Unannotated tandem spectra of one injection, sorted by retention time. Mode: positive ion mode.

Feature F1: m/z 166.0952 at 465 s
166.099 : 100.0, 124.087 : 92.5, 148.087 : 13.9, 82.063 : 5.2

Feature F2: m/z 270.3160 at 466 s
270.318 : 100.0, 97.099 : 11.5, 85.093 : 10.1, 215.094 : 7.6, 111.111 : 6.2, 207.944 : 4.5, 268.083 : 4.5

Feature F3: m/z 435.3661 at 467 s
98.985 : 100.0, 235.238 : 14.4, 418.943 : 12.1, 194.995 : 10.7, 80.971 : 10.1, 167.105 : 9.7, 103.050 : 9.4, 322.264 : 8.7, 145.064 : 8.1, 156.958 : 8.1, 377.265 : 6.7, 169.029 : 5.7, 195.996 : 5.7, 283.258 : 5.4

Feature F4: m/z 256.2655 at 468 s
256.262 : 100.0, 82.022 : 11.9, 195.986 : 9.8, 83.091 : 9.2, 144.055 : 8.3, 238.256 : 5.1

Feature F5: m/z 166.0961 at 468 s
124.085 : 100.0, 166.095 : 92.3, 125.081 : 23.5, 149.088 : 9.7

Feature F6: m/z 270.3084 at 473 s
83.082 : 100.0, 252.244 : 77.2

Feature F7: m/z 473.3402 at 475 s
311.294 : 100.0, 89.060 : 29.5, 471.327 : 19.1, 312.298 : 18.2, 133.085 : 16.8, 313.299 : 12.5, 312.878 : 9.1, 177.111 : 7.7, 123.969 : 7.3, 471.427 : 7.0, 431.791 : 6.6, 184.885 : 5.9, 191.177 : 5.9, 435.380 : 5.9

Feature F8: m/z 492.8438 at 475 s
311.293 : 100.0, 312.290 : 24.3, 267.265 : 21.7, 89.061 : 18.0, 199.174 : 17.6, 97.099 : 14.2, 117.037 : 12.4, 188.102 : 11.6, 355.313 : 11.6, 490.457 : 10.5, 269.906 : 10.1, 313.297 : 9.7, 484.834 : 9.4, 189.038 : 8.6

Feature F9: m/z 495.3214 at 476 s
495.327 : 100.0, 311.301 : 10.5, 492.548 : 8.9, 121.101 : 7.6, 133.091 : 7.2, 323.218 : 7.2, 265.164 : 6.4, 159.099 : 5.8, 203.823 : 5.8, 98.106 : 5.6, 361.691 : 5.6, 98.981 : 5.0, 153.000 : 5.0, 492.456 : 5.0

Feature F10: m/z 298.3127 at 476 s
256.262 : 100.0, 298.309 : 65.0, 257.263 : 16.8, 144.828 : 4.0, 95.084 : 2.4, 284.843 : 2.4, 214.829 : 2.3, 133.985 : 2.2, 157.161 : 2.2, 219.756 : 2.1, 123.119 : 2.1

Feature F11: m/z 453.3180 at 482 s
453.320 : 100.0, 451.413 : 4.0, 450.407 : 3.5, 451.362 : 3.0, 395.314 : 2.8, 322.255 : 2.4, 187.035 : 2.1, 269.731 : 2.0, 434.339 : 1.9, 297.268 : 1.8, 439.377 : 1.5, 373.744 : 1.2

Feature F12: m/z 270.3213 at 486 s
169.151 : 100.0, 172.089 : 51.2, 230.139 : 43.9, 252.263 : 39.0

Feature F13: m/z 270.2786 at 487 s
270.281 : 100.0, 252.115 : 4.2, 211.176 : 3.7, 253.272 : 3.3, 84.093 : 3.2, 97.099 : 2.9, 98.097 : 2.9, 228.160 : 2.9, 229.108 : 2.3, 222.195 : 2.2, 266.950 : 1.7

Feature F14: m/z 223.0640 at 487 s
223.061 : 100.0, 209.011 : 89.7, 207.030 : 59.0, 200.969 : 37.8, 155.971 : 31.4, 140.083 : 21.8, 123.082 : 20.5, 137.966 : 20.5, 182.963 : 20.5, 149.120 : 18.6, 122.064 : 16.7, 198.967 : 15.4, 208.033 : 14.1, 190.993 : 13.5

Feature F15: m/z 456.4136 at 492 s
456.420 : 100.0, 439.394 : 10.2, 163.094 : 8.1, 201.963 : 8.1, 147.118 : 6.6, 438.403 : 6.2, 133.099 : 5.7, 151.150 : 5.5, 178.145 : 5.5, 286.178 : 5.3, 149.126 : 5.1, 453.413 : 4.9, 391.810 : 4.5, 295.140 : 4.0

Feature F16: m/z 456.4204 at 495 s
456.424 : 100.0, 439.402 : 9.2, 440.398 : 8.6, 175.126 : 7.8, 316.303 : 7.6, 441.299 : 7.2, 454.416 : 7.0, 178.949 : 5.7, 411.042 : 5.3, 215.075 : 5.1, 453.532 : 4.9, 224.994 : 4.7, 232.133 : 4.7, 98.983 : 4.5

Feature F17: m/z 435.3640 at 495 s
98.983 : 100.0, 267.193 : 6.1, 197.012 : 6.0, 113.136 : 5.7, 267.168 : 4.8, 179.001 : 4.1, 283.268 : 4.0, 279.220 : 3.9, 200.061 : 3.5, 236.122 : 3.5, 131.069 : 3.1, 180.981 : 2.7, 349.196 : 2.6, 116.981 : 2.4

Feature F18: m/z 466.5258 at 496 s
281.055 : 100.0, 463.345 : 94.2, 89.062 : 91.4, 193.124 : 88.5, 341.301 : 88.5, 299.967 : 85.7, 240.270 : 82.8, 183.139 : 77.1, 147.118 : 74.3, 464.419 : 68.6, 199.172 : 60.0, 226.063 : 60.0, 270.281 : 60.0, 227.198 : 57.1

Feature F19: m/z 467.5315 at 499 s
343.683 : 100.0, 304.792 : 91.9, 465.304 : 91.9, 151.115 : 89.2, 126.019 : 75.7, 178.169 : 70.2, 302.148 : 70.2, 299.081 : 67.5, 445.358 : 67.5, 231.148 : 64.8, 207.237 : 62.1, 449.047 : 59.4, 465.352 : 56.7, 464.441 : 54.0

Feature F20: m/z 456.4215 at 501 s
456.423 : 100.0, 439.393 : 9.2, 437.466 : 4.4, 126.095 : 4.0, 436.409 : 4.0, 123.113 : 3.9, 414.289 : 3.8, 454.431 : 3.5, 354.811 : 3.3, 313.270 : 3.2, 338.271 : 3.1, 166.120 : 3.0, 259.155 : 3.0, 453.547 : 3.0

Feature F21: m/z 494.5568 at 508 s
98.982 : 100.0, 449.702 : 86.0, 99.030 : 81.4, 266.247 : 69.8, 164.127 : 67.4, 416.089 : 62.8, 492.783 : 62.8, 491.309 : 58.1, 385.816 : 55.8, 475.441 : 55.8, 97.100 : 53.5, 157.127 : 53.5, 349.225 : 53.5, 85.100 : 48.8

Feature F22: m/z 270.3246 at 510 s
253.217 : 100.0, 86.102 : 85.7, 190.095 : 85.7, 113.137 : 80.0, 197.187 : 74.3, 236.782 : 60.0, 184.886 : 48.6

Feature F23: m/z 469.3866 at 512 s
469.387 : 100.0, 466.533 : 85.0, 467.538 : 73.2, 467.435 : 9.8, 467.386 : 6.5, 466.425 : 6.1, 163.147 : 5.4, 121.105 : 5.0, 284.815 : 5.0, 377.123 : 4.4, 462.336 : 4.4, 281.127 : 4.1, 435.214 : 4.1, 467.330 : 4.1

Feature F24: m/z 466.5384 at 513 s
466.537 : 100.0, 81.073 : 4.7, 216.233 : 4.2, 212.801 : 3.9, 235.127 : 3.9, 341.285 : 3.6, 464.708 : 3.5, 163.149 : 3.4, 301.060 : 3.2, 205.200 : 3.1, 285.022 : 3.1, 432.360 : 3.0, 126.021 : 2.6, 219.116 : 2.6

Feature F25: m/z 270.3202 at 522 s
187.104 : 100.0, 95.088 : 95.6, 227.202 : 95.6, 208.203 : 91.3, 150.139 : 86.9

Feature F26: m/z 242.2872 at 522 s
242.284 : 100.0, 85.102 : 16.1, 149.137 : 6.0, 186.103 : 6.0, 200.092 : 4.7, 201.012 : 4.7, 240.242 : 4.0, 203.105 : 3.9, 145.046 : 3.2, 124.049 : 2.6

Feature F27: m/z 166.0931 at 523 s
124.086 : 100.0, 84.046 : 8.5, 149.067 : 7.8, 125.092 : 5.1, 148.083 : 4.1, 164.000 : 4.1, 83.055 : 3.7

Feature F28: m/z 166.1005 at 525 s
166.097 : 100.0, 124.087 : 68.3, 125.085 : 12.2, 152.966 : 3.3, 150.068 : 2.8, 84.044 : 2.6, 144.985 : 2.6, 149.137 : 2.1

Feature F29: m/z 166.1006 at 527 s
166.098 : 100.0, 124.086 : 62.2, 148.086 : 5.8, 142.968 : 5.3, 125.080 : 3.3, 109.076 : 3.0, 121.077 : 3.0, 121.102 : 2.9, 139.085 : 2.8, 91.056 : 2.7, 125.106 : 2.7, 124.950 : 2.5, 126.083 : 2.1, 83.064 : 1.9

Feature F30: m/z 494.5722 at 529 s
494.566 : 100.0, 98.983 : 16.3, 267.183 : 4.4, 270.313 : 3.8, 393.158 : 3.8, 436.278 : 3.8, 491.451 : 3.7, 491.317 : 3.4, 139.108 : 3.3, 329.031 : 3.2, 492.540 : 3.2, 186.124 : 3.1, 448.396 : 3.0, 271.317 : 2.9

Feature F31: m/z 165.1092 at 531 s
124.087 : 100.0, 148.088 : 16.2, 125.072 : 10.5, 82.063 : 9.4, 142.966 : 9.4, 148.045 : 9.4, 137.068 : 6.6, 106.067 : 4.6

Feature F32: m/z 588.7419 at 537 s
117.090 : 100.0, 504.033 : 35.4, 233.175 : 32.3, 214.156 : 28.3, 330.960 : 28.3, 192.147 : 25.2, 374.979 : 23.6, 587.048 : 22.0, 81.029 : 21.3, 99.069 : 18.9, 177.161 : 18.1, 285.951 : 18.1, 563.399 : 18.1, 149.070 : 17.3

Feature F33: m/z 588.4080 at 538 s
586.046 : 100.0, 117.089 : 86.6, 175.132 : 53.7, 145.108 : 51.2, 419.113 : 50.0, 284.947 : 48.8, 568.841 : 43.9, 248.157 : 40.2, 280.305 : 40.2, 351.234 : 39.0, 353.256 : 35.4, 524.826 : 35.4, 118.092 : 34.1, 156.071 : 34.1

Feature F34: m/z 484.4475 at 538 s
484.448 : 100.0, 481.451 : 38.9, 482.434 : 36.3, 466.440 : 15.8, 482.293 : 12.9, 92.051 : 11.6, 482.475 : 11.3, 178.103 : 9.6, 121.102 : 9.0, 267.208 : 8.4, 227.199 : 7.4, 283.178 : 7.4, 105.072 : 7.1, 109.066 : 7.1

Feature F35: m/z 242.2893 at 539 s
85.103 : 100.0, 140.043 : 100.0, 84.074 : 96.7, 150.065 : 83.3, 183.982 : 80.0, 199.090 : 70.0

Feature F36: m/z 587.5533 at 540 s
587.550 : 100.0, 586.044 : 24.7, 117.093 : 19.7, 290.875 : 13.0, 551.414 : 13.0, 247.988 : 11.7, 99.079 : 10.6, 273.186 : 10.6, 559.041 : 10.6, 508.039 : 10.3, 585.394 : 8.6, 585.476 : 8.4, 267.182 : 8.2, 425.324 : 7.9

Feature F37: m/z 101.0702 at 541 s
101.071 : 100.0, 100.074 : 25.0

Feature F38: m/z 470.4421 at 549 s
470.436 : 100.0, 467.532 : 60.2, 468.537 : 17.9, 467.442 : 16.9, 468.292 : 14.5, 190.913 : 13.5, 467.308 : 11.8, 257.046 : 11.2, 222.125 : 8.4, 284.768 : 8.4, 301.008 : 8.4, 468.365 : 8.1, 409.221 : 7.8, 454.439 : 7.8

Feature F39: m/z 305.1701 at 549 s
150.038 : 100.0, 98.102 : 96.9, 91.053 : 93.7, 264.105 : 87.5, 212.231 : 68.7, 303.303 : 62.5, 213.087 : 59.4

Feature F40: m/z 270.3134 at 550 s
270.314 : 100.0, 150.088 : 6.6, 184.895 : 5.7, 211.207 : 5.7, 163.112 : 5.3, 176.151 : 5.1, 156.011 : 4.6, 134.095 : 4.2, 230.140 : 3.8

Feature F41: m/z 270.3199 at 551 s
101.067 : 100.0, 136.061 : 100.0, 165.129 : 86.6, 202.058 : 86.6, 149.072 : 83.3, 253.089 : 80.0, 85.100 : 76.7, 189.136 : 76.7, 230.140 : 73.3, 131.071 : 70.0, 158.073 : 53.3

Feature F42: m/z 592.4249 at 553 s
592.424 : 100.0, 589.555 : 50.2, 589.362 : 31.3, 576.564 : 23.8, 117.088 : 21.7, 590.412 : 18.0, 176.138 : 12.7, 215.146 : 11.6, 143.110 : 11.2, 497.061 : 10.1, 163.089 : 9.9, 175.131 : 9.9, 310.305 : 9.9, 137.110 : 9.7

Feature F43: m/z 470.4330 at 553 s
470.433 : 100.0, 467.539 : 90.9, 467.304 : 9.6, 253.055 : 9.4, 468.430 : 9.4, 343.036 : 9.1, 254.096 : 8.4, 154.854 : 7.6, 346.924 : 7.6, 414.409 : 6.9, 436.419 : 6.9, 451.057 : 6.4, 147.116 : 6.2, 246.105 : 6.2

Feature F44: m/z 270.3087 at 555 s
114.135 : 100.0, 156.007 : 71.8, 149.064 : 66.7, 103.037 : 64.1, 116.028 : 64.1, 98.062 : 61.5, 102.064 : 61.5, 125.115 : 59.0, 189.114 : 59.0, 144.078 : 56.4, 229.121 : 53.8, 188.122 : 48.7, 214.078 : 48.7, 251.163 : 48.7

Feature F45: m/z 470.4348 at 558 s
470.436 : 100.0, 467.530 : 38.0, 468.537 : 14.9, 360.317 : 8.5, 467.431 : 7.8, 468.382 : 7.8, 142.078 : 7.6, 468.461 : 7.1, 319.758 : 6.6, 453.418 : 6.6, 151.094 : 6.4, 467.469 : 6.4, 467.309 : 6.0, 111.113 : 5.5

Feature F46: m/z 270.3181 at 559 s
270.316 : 100.0, 95.068 : 8.0, 98.987 : 7.6, 230.140 : 7.4, 229.001 : 6.2, 170.074 : 4.8, 225.091 : 4.6, 156.016 : 4.4, 211.122 : 4.2, 227.127 : 4.2, 251.204 : 3.8

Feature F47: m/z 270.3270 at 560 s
230.138 : 100.0, 152.011 : 88.1, 141.166 : 66.6, 207.939 : 66.6, 125.090 : 61.9, 267.319 : 61.9, 147.012 : 54.7, 211.134 : 54.7, 85.103 : 52.4, 130.124 : 52.4, 179.111 : 52.4

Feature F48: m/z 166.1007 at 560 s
166.098 : 100.0, 124.087 : 84.8, 84.043 : 10.2, 83.059 : 8.5, 148.084 : 7.3, 85.038 : 4.2, 150.062 : 3.6, 125.079 : 2.8, 83.074 : 2.5, 122.100 : 2.5, 147.095 : 2.5, 98.071 : 2.0, 149.018 : 2.0

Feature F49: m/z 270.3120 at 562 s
85.100 : 100.0, 229.047 : 97.2, 230.144 : 83.3, 156.043 : 69.5, 213.099 : 69.5, 209.081 : 63.9, 190.096 : 58.3, 198.103 : 55.6, 227.157 : 55.6, 254.138 : 55.6, 229.962 : 52.8, 83.050 : 50.0

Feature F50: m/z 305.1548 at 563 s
305.155 : 100.0, 212.234 : 17.9, 303.144 : 11.5, 91.058 : 6.5, 223.114 : 4.9, 149.070 : 4.7, 235.036 : 4.2, 213.240 : 3.9, 102.066 : 3.4, 249.099 : 3.2, 286.809 : 2.8

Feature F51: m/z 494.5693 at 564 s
494.564 : 100.0, 492.462 : 21.6, 492.558 : 12.3, 98.983 : 6.4, 385.815 : 4.7, 205.043 : 4.5, 127.118 : 4.0, 448.127 : 3.9, 407.401 : 3.7, 259.007 : 3.6, 435.347 : 3.6, 345.207 : 3.3, 329.282 : 3.1, 474.806 : 3.1

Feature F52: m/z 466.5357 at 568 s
466.536 : 100.0, 226.949 : 3.2, 243.283 : 2.9, 287.161 : 2.9, 464.510 : 2.9, 463.494 : 2.8, 218.870 : 2.6, 242.284 : 2.6, 379.209 : 2.6, 464.226 : 2.4, 100.065 : 2.2, 283.216 : 2.2, 348.231 : 2.2, 205.044 : 2.1

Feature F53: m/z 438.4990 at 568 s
98.984 : 100.0, 436.403 : 12.8, 116.996 : 10.4, 268.175 : 10.4, 271.317 : 9.5, 86.104 : 7.9, 395.165 : 7.6, 146.091 : 7.0, 203.178 : 7.0, 285.169 : 7.0, 284.270 : 6.7, 148.932 : 6.4, 367.087 : 6.4, 279.225 : 5.5

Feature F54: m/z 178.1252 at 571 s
178.121 : 100.0, 119.050 : 20.8, 123.067 : 8.1, 136.110 : 6.8, 96.058 : 5.2, 137.089 : 5.2, 135.090 : 5.0, 91.048 : 4.1

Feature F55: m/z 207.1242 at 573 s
207.126 : 100.0, 165.114 : 62.7, 148.087 : 34.2, 124.087 : 11.7, 166.117 : 8.5, 163.093 : 7.7, 149.070 : 6.3, 150.090 : 6.3, 190.096 : 6.3, 188.110 : 6.0, 189.098 : 5.7, 168.078 : 5.1

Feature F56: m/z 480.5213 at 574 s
478.440 : 100.0, 477.430 : 44.5, 98.982 : 43.2, 256.265 : 43.2, 228.224 : 28.1, 257.266 : 27.4, 311.136 : 26.7, 219.126 : 24.0, 311.248 : 21.2, 434.189 : 19.2, 226.956 : 18.5, 408.076 : 18.5, 103.075 : 17.8, 333.146 : 17.8

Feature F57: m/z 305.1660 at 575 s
80.946 : 100.0, 212.245 : 89.1, 303.144 : 76.5, 91.054 : 73.4, 170.029 : 53.1, 220.966 : 43.7, 262.100 : 42.2, 285.138 : 31.3, 185.889 : 29.7

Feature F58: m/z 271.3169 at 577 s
271.319 : 100.0, 230.142 : 71.7, 233.092 : 14.9, 148.090 : 9.8, 184.010 : 9.1, 93.068 : 8.3, 202.121 : 8.3, 118.967 : 7.6, 205.080 : 7.2, 229.131 : 7.2, 256.265 : 7.2, 124.086 : 6.2

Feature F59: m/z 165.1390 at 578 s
124.087 : 100.0, 125.072 : 5.5, 83.060 : 5.4, 125.089 : 5.1, 84.044 : 4.1, 148.087 : 4.1, 123.058 : 3.7, 137.078 : 3.2, 106.062 : 3.1, 122.084 : 2.6

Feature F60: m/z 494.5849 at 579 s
492.451 : 100.0, 188.102 : 37.0, 492.381 : 32.4, 87.043 : 31.5, 451.384 : 29.6, 215.147 : 26.9, 172.025 : 25.0, 455.309 : 25.0, 491.451 : 25.0, 328.881 : 24.1, 355.412 : 23.1, 147.012 : 22.2, 228.082 : 22.2, 489.876 : 21.3

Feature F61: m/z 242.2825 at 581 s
242.286 : 100.0, 85.102 : 13.8, 134.076 : 4.6, 148.068 : 4.2, 197.189 : 3.5, 174.010 : 3.0, 113.134 : 2.7, 195.974 : 2.4

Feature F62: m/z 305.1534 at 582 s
305.156 : 100.0, 168.039 : 22.5, 91.054 : 8.7, 303.154 : 5.9, 87.982 : 4.9, 178.096 : 4.4, 151.016 : 4.0, 212.230 : 3.5, 169.038 : 3.3, 213.234 : 3.1

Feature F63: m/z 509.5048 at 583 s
509.507 : 100.0, 254.249 : 93.8, 282.283 : 43.0, 299.308 : 25.2, 271.272 : 20.5, 253.258 : 17.2, 506.488 : 14.0, 507.472 : 14.0, 337.998 : 11.6, 283.290 : 10.1, 255.252 : 9.5, 438.336 : 9.5, 491.503 : 9.5, 504.135 : 9.5

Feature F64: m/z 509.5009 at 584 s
509.507 : 100.0, 254.248 : 52.4, 282.281 : 24.8, 310.313 : 16.7, 506.471 : 16.3, 299.299 : 15.8, 271.266 : 14.3, 283.284 : 12.9, 156.093 : 12.1, 271.301 : 9.9, 298.017 : 9.9, 188.145 : 9.7, 226.222 : 9.7, 460.818 : 9.0

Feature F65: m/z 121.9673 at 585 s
121.966 : 100.0, 95.060 : 39.8, 82.068 : 17.1

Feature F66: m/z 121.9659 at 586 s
122.072 : 100.0, 122.094 : 73.3, 121.967 : 37.8

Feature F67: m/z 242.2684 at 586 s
137.101 : 100.0, 85.100 : 95.2, 134.077 : 88.1, 112.119 : 81.0, 139.053 : 54.7, 113.129 : 52.4, 146.092 : 50.0, 118.087 : 47.6, 215.126 : 47.6, 207.142 : 42.8, 201.120 : 38.1

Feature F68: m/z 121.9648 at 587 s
107.063 : 100.0

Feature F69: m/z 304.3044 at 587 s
240.964 : 100.0, 91.055 : 79.2, 212.212 : 70.9, 170.032 : 66.7, 234.086 : 62.5, 212.234 : 56.2, 190.035 : 54.2, 264.135 : 52.1, 260.057 : 45.9, 168.038 : 43.8, 258.015 : 41.7, 302.147 : 41.7, 302.247 : 41.7, 87.977 : 39.6

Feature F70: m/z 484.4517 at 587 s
484.450 : 100.0, 482.456 : 13.6, 467.452 : 9.9, 481.554 : 9.3, 227.200 : 8.7, 351.214 : 7.3, 455.345 : 7.3, 467.418 : 6.9, 271.264 : 5.7, 342.774 : 5.7, 170.026 : 5.3, 258.122 : 5.1, 161.136 : 4.7, 374.345 : 4.7

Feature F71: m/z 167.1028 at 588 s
124.087 : 100.0, 167.100 : 17.1, 125.082 : 12.1, 85.038 : 8.2, 126.065 : 7.8, 111.055 : 4.2, 165.108 : 3.1, 84.043 : 2.4

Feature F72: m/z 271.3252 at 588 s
85.101 : 100.0, 79.012 : 48.5, 229.080 : 36.4, 191.918 : 33.3, 75.101 : 30.3, 203.147 : 30.3, 164.044 : 26.3, 148.091 : 22.2, 184.208 : 21.2, 135.004 : 18.2

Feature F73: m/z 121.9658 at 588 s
121.966 : 100.0, 83.061 : 26.6

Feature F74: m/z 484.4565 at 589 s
484.453 : 100.0, 481.553 : 15.6, 481.453 : 9.3, 264.012 : 7.8, 482.564 : 7.8, 148.049 : 6.6, 101.071 : 6.2, 438.342 : 6.0, 482.205 : 6.0, 147.109 : 5.3, 80.948 : 5.1, 229.958 : 5.1, 121.096 : 4.7, 134.066 : 4.7

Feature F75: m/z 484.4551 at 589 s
484.449 : 100.0, 481.269 : 8.4, 482.545 : 8.1, 482.444 : 7.6, 151.130 : 6.5, 482.266 : 5.8, 481.519 : 5.3, 400.121 : 4.7, 468.438 : 4.7, 234.022 : 4.4, 98.982 : 4.3, 467.435 : 4.0, 318.083 : 3.8, 426.265 : 3.6

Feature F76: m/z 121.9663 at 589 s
121.965 : 100.0, 122.094 : 100.0, 121.088 : 43.2, 122.069 : 26.1

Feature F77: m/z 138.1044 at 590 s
123.067 : 100.0, 120.998 : 85.7

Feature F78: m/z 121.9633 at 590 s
121.965 : 100.0, 95.061 : 50.8

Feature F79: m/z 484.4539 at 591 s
484.451 : 100.0, 126.068 : 7.3, 481.446 : 6.4, 148.051 : 6.2, 428.423 : 6.2, 481.546 : 6.0, 121.063 : 5.3, 359.050 : 5.3, 117.069 : 5.0, 173.132 : 4.4, 481.512 : 4.4, 482.189 : 4.4, 481.989 : 4.3, 173.112 : 4.1

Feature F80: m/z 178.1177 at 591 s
119.048 : 100.0, 119.083 : 38.4, 144.078 : 33.3, 134.005 : 30.3, 150.104 : 20.2, 91.056 : 16.2

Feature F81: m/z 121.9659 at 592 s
122.097 : 100.0, 121.964 : 82.4, 121.078 : 38.2

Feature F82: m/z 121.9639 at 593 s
121.965 : 100.0, 122.098 : 29.4, 121.077 : 15.3, 122.071 : 9.8

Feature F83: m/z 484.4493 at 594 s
484.451 : 100.0, 467.419 : 15.1, 482.267 : 11.3, 328.292 : 8.1, 260.998 : 7.9, 364.112 : 6.8, 82.946 : 6.3, 126.091 : 6.1, 468.422 : 6.1, 233.013 : 5.9, 309.867 : 5.9, 464.434 : 5.9, 80.948 : 5.6, 475.017 : 5.6

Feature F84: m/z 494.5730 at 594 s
492.453 : 100.0, 491.445 : 51.5, 492.546 : 49.5, 492.419 : 47.4, 208.912 : 46.4, 438.235 : 36.1, 158.964 : 35.0, 244.027 : 35.0, 232.126 : 33.0, 328.988 : 33.0, 215.798 : 30.9, 226.951 : 30.9, 453.350 : 29.9, 145.084 : 25.8

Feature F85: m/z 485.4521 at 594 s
485.454 : 100.0, 467.424 : 12.1, 481.293 : 11.3, 80.946 : 10.6, 133.101 : 10.3, 90.974 : 9.6, 339.302 : 8.6, 349.209 : 8.6, 429.257 : 8.6, 292.221 : 7.6, 257.032 : 7.3, 294.934 : 7.1, 346.251 : 7.1, 483.437 : 7.1

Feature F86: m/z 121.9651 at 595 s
121.964 : 100.0, 122.097 : 45.8, 122.071 : 39.1, 121.077 : 16.0

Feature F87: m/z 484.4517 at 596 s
484.451 : 100.0, 481.546 : 5.8, 136.962 : 5.1, 277.075 : 4.6, 482.453 : 3.6, 306.104 : 3.2, 482.419 : 3.2, 122.090 : 3.1, 175.148 : 3.0, 466.459 : 3.0, 273.087 : 2.8, 466.200 : 2.8, 97.103 : 2.7, 456.452 : 2.6

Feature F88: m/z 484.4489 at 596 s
484.451 : 100.0, 481.363 : 4.4, 482.364 : 4.1, 482.413 : 4.1, 482.553 : 4.1, 114.858 : 3.5, 481.559 : 3.5, 165.169 : 3.4, 467.428 : 3.3, 216.918 : 3.2, 465.363 : 3.1, 441.439 : 2.9, 251.128 : 2.7, 395.374 : 2.7

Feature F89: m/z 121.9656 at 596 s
121.965 : 100.0, 87.030 : 23.1

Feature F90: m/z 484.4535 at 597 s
484.451 : 100.0, 481.556 : 7.1, 82.945 : 5.6, 229.207 : 4.7, 481.252 : 3.9, 481.446 : 3.6, 370.370 : 3.4, 464.363 : 3.4, 482.431 : 3.3, 181.949 : 3.1, 235.241 : 3.1, 469.450 : 3.1, 385.372 : 3.0, 467.451 : 3.0

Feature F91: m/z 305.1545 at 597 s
305.156 : 100.0, 91.053 : 18.2, 303.136 : 17.7, 168.044 : 15.2, 212.240 : 10.2, 113.058 : 9.2, 245.106 : 7.7, 213.241 : 7.5, 266.987 : 6.0, 303.303 : 6.0, 113.074 : 5.2, 228.780 : 4.7

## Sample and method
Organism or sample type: Homo sapiens
Acquired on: maXis
Study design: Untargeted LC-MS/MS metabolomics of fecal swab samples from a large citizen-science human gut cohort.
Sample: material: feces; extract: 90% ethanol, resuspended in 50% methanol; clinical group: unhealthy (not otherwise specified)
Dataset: AmericanGut3K dataset
Keywords: Fecal
